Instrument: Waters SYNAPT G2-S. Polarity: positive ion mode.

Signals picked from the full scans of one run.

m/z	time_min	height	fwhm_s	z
955.714	13.75	9.9e2	1	1
926.698	13.75	7.7e2	1	-
929.702	13.76	9.1e2	9	-
631.631	13.76	8.8e2	8	-
953.731	13.76	5.9e2	5	-
927.701	13.78	1.0e3	3	-
910.708	13.78	7.3e2	3	-
954.714	13.78	8.1e2	14	-
813.590	13.78	6.2e2	2	-
913.727	13.79	6.7e2	2	-
909.717	13.79	8.6e2	3	-
413.285	13.80	6.6e2	5	-
743.943	13.80	6.2e2	5	-
280.120	13.80	9.1e2	5	-
928.719	13.80	7.4e2	3	-
787.603	13.80	6.4e2	2	-
526.445	13.80	8.6e2	9	1
930.744	13.80	5.8e2	4	1
1131.768	13.81	7.2e2	11	-
647.354	13.81	6.1e2	7	-
885.711	13.81	6.0e2	2	-
730.945	13.81	5.6e2	2	-
626.377	13.81	5.6e2	3	-
474.419	13.82	6.5e2	3	-
927.712	13.83	8.8e2	13	-
910.719	13.83	6.9e2	2	-
927.689	13.85	6.9e2	1	-
731.939	13.85	6.4e2	2	-
761.923	13.85	5.9e2	6	-
928.706	13.86	1.3e3	17	-
606.564	13.86	9.9e2	5	-
625.370	13.86	1.3e3	2	-
614.494	13.86	7.5e2	5	-
771.614	13.86	7.0e2	11	-
956.742	13.86	5.5e2	2	-
482.419	13.87	7.5e2	4	-
797.634	13.87	5.6e2	5	-
943.711	13.87	8.0e2	8	-
925.689	13.87	6.7e2	8	-
929.743	13.87	6.4e2	5	-
822.641	13.87	6.1e2	4	-
570.469	13.88	7.8e2	2	-
361.386	13.88	7.4e2	7	-
941.687	13.88	6.7e2	2	1
762.427	13.89	5.6e2	4	-
312.383	13.92	7.9e2	3	-
607.365	13.93	1.4e3	7	-
384.354	13.93	8.2e2	18	-
1132.770	13.93	5.6e2	5	-
767.659	13.93	1.0e3	8	-
926.696	13.94	6.2e2	8	-
794.683	13.95	5.6e2	5	-
790.556	13.96	7.9e2	5	1
204.111	13.96	6.7e2	5	-
630.627	13.97	1.8e3	13	-
782.650	13.97	1.5e3	20	-
577.529	13.97	1.4e3	8	-
909.708	13.97	1.2e3	21	-
787.603	13.97	6.6e2	4	-
929.743	13.97	6.5e2	2	-
955.716	13.98	7.4e2	4	-
941.695	13.98	5.8e2	6	-
767.666	13.98	7.2e2	2	-
482.422	13.98	5.9e2	9	-
312.385	13.99	9.2e2	7	-
731.431	13.99	6.8e2	3	-
290.110	14.00	7.1e2	16	-
603.541	14.00	6.8e2	2	-
522.611	14.00	1.1e3	3	-
329.272	14.00	5.6e2	3	-
942.707	14.01	5.7e2	18	-
270.302	14.01	1.6e3	8	1
792.671	14.01	1.4e3	18	-
783.651	14.02	8.3e2	6	-
925.693	14.02	7.7e2	6	-
1131.768	14.02	6.9e2	7	-
355.301	14.02	6.7e2	2	-
283.286	14.02	5.7e2	5	-
301.305	14.03	5.8e2	1	-
909.705	14.03	1.3e3	4	-
493.404	14.03	8.2e2	8	-
761.921	14.03	7.2e2	7	-
954.728	14.03	6.9e2	2	-
400.398	14.03	6.3e2	4	-
927.707	14.04	1.3e3	4	-
1131.774	14.04	7.3e2	2	-
929.721	14.04	1.3e3	6	-
618.627	14.06	9.0e2	12	-
929.699	14.06	8.1e2	6	-
792.675	14.06	8.9e2	2	-
631.631	14.07	9.8e2	10	-
605.560	14.07	2.4e3	70	-
604.613	14.08	3.0e3	41	1
925.705	14.08	5.9e2	6	-
268.287	14.08	5.7e2	18	-
927.705	14.09	1.2e3	12	-
632.637	14.09	6.5e2	5	-
575.515	14.09	7.1e2	18	-
883.693	14.09	6.4e2	6	-
578.532	14.09	5.8e2	10	-
761.586	14.09	5.8e2	4	-
493.402	14.09	5.7e2	2	-
301.308	14.09	5.7e2	4	-
941.688	14.10	8.2e2	1	-
1132.775	14.10	5.8e2	4	-
798.627	14.10	5.7e2	6	-
927.692	14.10	9.0e2	3	-
615.508	14.10	7.0e2	7	-
944.717	14.10	5.7e2	3	-
761.923	14.11	8.9e2	4	-
743.943	14.11	7.8e2	6	-
793.674	14.12	8.2e2	14	-
943.708	14.12	7.7e2	9	-
295.219	14.12	7.4e2	2	-
663.462	14.12	5.6e2	2	-
383.351	14.12	2.4e3	48	-
631.575	14.12	8.7e2	8	-
577.530	14.13	1.5e3	17	-
782.651	14.13	1.3e3	11	-
301.234	14.13	1.3e3	10	-
929.704	14.13	7.7e2	6	1
943.712	14.13	7.5e2	4	-
731.941	14.13	6.8e2	6	-
280.121	14.13	6.7e2	2	-
369.372	14.13	8.1e2	21	-
762.427	14.13	6.6e2	7	-
930.733	14.14	8.7e2	10	-
631.567	14.14	6.1e2	2	-
768.665	14.14	5.6e2	10	-
910.712	14.14	9.5e2	12	-
295.217	14.15	8.9e2	5	-
589.493	14.15	6.3e2	6	-
928.704	14.15	1.6e3	16	-
929.732	14.15	1.6e3	13	-
767.665	14.15	1.1e3	3	-
787.589	14.15	7.2e2	2	-
791.562	14.15	6.7e2	6	-
743.951	14.15	6.6e2	3	-
925.707	14.15	6.0e2	3	-
955.719	14.19	7.2e2	8	1
603.543	14.19	6.8e2	12	-
526.443	14.19	5.6e2	5	-
578.535	14.19	5.9e2	11	-
767.658	14.20	1.2e3	8	-
663.459	14.20	5.8e2	4	-
927.718	14.20	1.1e3	6	-
625.374	14.20	1.0e3	7	-
942.710	14.20	6.1e2	9	-
430.411	14.20	5.9e2	4	-
467.390	14.20	8.1e2	12	-
441.316	14.21	9.5e2	10	-
790.558	14.21	9.0e2	8	-
631.575	14.21	6.8e2	8	-
522.618	14.21	5.9e2	2	-
615.500	14.21	5.7e2	6	-
943.709	14.22	9.7e2	3	-
928.689	14.22	7.7e2	5	-
793.666	14.22	6.5e2	3	-
929.743	14.22	6.4e2	3	-
911.735	14.22	7.2e2	4	-
762.420	14.22	6.0e2	11	-
182.214	14.24	1.3e3	47	-
925.675	14.24	5.6e2	6	-
730.935	14.24	1.4e3	19	2
1132.775	14.24	5.9e2	9	-
954.717	14.25	9.4e2	19	-
925.692	14.25	9.1e2	11	-
607.365	14.25	8.5e2	4	-
822.641	14.25	7.0e2	12	-
766.656	14.25	2.2e3	19	-
493.403	14.25	7.9e2	7	-
885.709	14.25	7.2e2	4	-
912.737	14.25	6.5e2	3	-
930.735	14.27	7.0e2	9	-
630.627	14.28	1.8e3	23	-
744.446	14.28	7.0e2	8	-
1131.773	14.28	6.9e2	8	-
685.553	14.28	6.6e2	2	1
280.119	14.28	8.2e2	17	-
955.716	14.28	8.1e2	7	-
943.722	14.28	5.7e2	2	-
605.617	14.28	1.0e3	7	1
944.712	14.28	6.4e2	1	-
823.645	14.28	5.9e2	3	-
937.734	14.30	6.9e2	2	-
797.625	14.31	9.4e2	7	-
730.930	14.31	8.6e2	4	-
787.592	14.31	8.6e2	3	-
886.712	14.31	5.9e2	5	-
883.699	14.31	5.9e2	3	-
929.715	14.32	1.1e3	13	-
771.611	14.32	9.4e2	6	-
913.733	14.32	7.5e2	4	-
606.558	14.32	6.9e2	3	-
909.712	14.32	1.1e3	4	1
927.692	14.32	7.7e2	2	-
762.428	14.32	6.2e2	2	-
360.385	14.32	6.2e2	3	-
955.729	14.32	5.6e2	9	-
606.563	14.33	8.6e2	2	-
